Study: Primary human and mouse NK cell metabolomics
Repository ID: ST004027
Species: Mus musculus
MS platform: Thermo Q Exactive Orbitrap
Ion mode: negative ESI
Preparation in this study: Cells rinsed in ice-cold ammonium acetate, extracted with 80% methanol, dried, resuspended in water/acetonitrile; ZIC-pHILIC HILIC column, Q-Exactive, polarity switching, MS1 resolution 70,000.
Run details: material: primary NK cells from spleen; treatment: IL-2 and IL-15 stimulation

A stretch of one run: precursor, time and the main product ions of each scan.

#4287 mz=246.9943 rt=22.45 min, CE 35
60.9920 [1.000]

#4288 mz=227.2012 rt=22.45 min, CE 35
227.2013 [1.000]
155.0886 [0.126]
213.0320 [0.104]
91.0798 [0.100]

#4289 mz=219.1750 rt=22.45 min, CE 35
219.1754 [1.000]
201.1127 [0.084]
57.0332 [0.076]
211.2144 [0.063]
158.9244 [0.062]

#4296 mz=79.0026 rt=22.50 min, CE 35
60.9920 [1.000]
53.3669 [0.020]

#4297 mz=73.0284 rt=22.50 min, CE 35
73.0284 [1.000]
53.1684 [0.019]
61.5111 [0.018]
71.4318 [0.017]

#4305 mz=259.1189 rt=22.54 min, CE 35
87.0076 [1.000]
91.0779 [0.745]
190.4644 [0.436]
51.3666 [0.405]
104.7845 [0.387]
54.3695 [0.373]
102.1227 [0.357]
72.6115 [0.350]
60.1227 [0.337]
60.1258 [0.328]
57.2743 [0.324]

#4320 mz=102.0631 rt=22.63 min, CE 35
102.0631 [1.000]
60.9918 [0.256]
57.0334 [0.117]
59.0239 [0.060]
91.0794 [0.054]
56.9944 [0.046]
56.9718 [0.042]

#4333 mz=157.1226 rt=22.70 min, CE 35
157.1227 [1.000]
90.9704 [0.103]
113.0597 [0.049]
91.0759 [0.038]
74.9926 [0.025]
88.0244 [0.021]
97.9167 [0.018]

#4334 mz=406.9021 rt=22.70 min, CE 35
274.8940 [1.000]
292.9040 [0.703]
91.0753 [0.215]
91.0800 [0.206]
163.7941 [0.164]
231.1772 [0.144]
76.0438 [0.133]

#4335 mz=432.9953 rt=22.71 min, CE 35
60.9920 [1.000]
91.0764 [0.060]
163.9176 [0.030]
373.7577 [0.029]
56.8940 [0.028]
132.8981 [0.025]
191.1493 [0.025]

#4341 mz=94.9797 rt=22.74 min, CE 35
76.9690 [1.000]
94.9797 [0.385]
58.9708 [0.023]

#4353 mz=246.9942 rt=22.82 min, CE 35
60.9920 [1.000]
91.0775 [0.020]

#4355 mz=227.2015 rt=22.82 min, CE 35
227.2023 [1.000]
129.1855 [0.126]
138.4620 [0.106]
76.6047 [0.100]

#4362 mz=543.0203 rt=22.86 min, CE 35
60.9920 [1.000]
91.0762 [0.097]
366.9290 [0.049]
202.0115 [0.047]
158.9693 [0.046]
204.8826 [0.044]
193.0571 [0.040]
162.9137 [0.039]

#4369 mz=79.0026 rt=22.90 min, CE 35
60.9920 [1.000]
60.4653 [0.022]
52.1429 [0.021]

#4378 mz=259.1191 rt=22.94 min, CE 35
87.0080 [1.000]
91.0749 [0.863]
91.0802 [0.853]
168.8524 [0.791]
77.9927 [0.763]

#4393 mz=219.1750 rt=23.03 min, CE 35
219.1756 [1.000]
91.0744 [0.094]
211.9341 [0.073]
153.1831 [0.072]
57.0334 [0.066]

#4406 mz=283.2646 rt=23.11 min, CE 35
283.2645 [1.000]
91.0766 [0.070]
163.6126 [0.029]
78.4045 [0.027]
67.6215 [0.023]
54.4746 [0.021]

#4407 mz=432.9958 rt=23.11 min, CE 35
60.9920 [1.000]
91.0780 [0.052]
149.2714 [0.024]
98.1728 [0.023]
66.6733 [0.022]
109.8351 [0.022]
162.2234 [0.021]
74.5070 [0.021]

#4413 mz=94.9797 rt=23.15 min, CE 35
76.9690 [1.000]
94.9796 [0.346]

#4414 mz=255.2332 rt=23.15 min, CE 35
255.2333 [1.000]
91.0770 [0.008]

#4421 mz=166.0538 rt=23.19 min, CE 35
166.0537 [1.000]
79.9563 [0.379]
68.9946 [0.057]
80.9640 [0.030]
122.0319 [0.016]

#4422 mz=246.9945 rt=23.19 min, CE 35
60.9920 [1.000]

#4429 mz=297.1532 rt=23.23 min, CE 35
297.1533 [1.000]
183.0118 [0.074]
237.1355 [0.025]
91.0753 [0.023]
166.9883 [0.023]

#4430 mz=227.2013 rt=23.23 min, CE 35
227.2017 [1.000]
199.2036 [0.039]
59.0877 [0.031]

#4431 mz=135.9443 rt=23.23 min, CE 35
109.9411 [1.000]
135.9443 [0.640]
82.9726 [0.025]

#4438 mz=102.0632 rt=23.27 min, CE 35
102.0632 [1.000]
60.9920 [0.512]
91.0770 [0.092]
57.0334 [0.067]
59.0239 [0.046]

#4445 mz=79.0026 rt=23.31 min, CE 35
60.9920 [1.000]

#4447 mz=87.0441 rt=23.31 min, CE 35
87.0441 [1.000]
66.4877 [0.012]
68.4074 [0.011]
61.5079 [0.010]

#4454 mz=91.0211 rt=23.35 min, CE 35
74.9897 [1.000]
91.0210 [0.176]
75.9612 [0.124]
59.0127 [0.054]
58.0049 [0.043]
72.9920 [0.035]
89.0234 [0.022]
71.0127 [0.022]
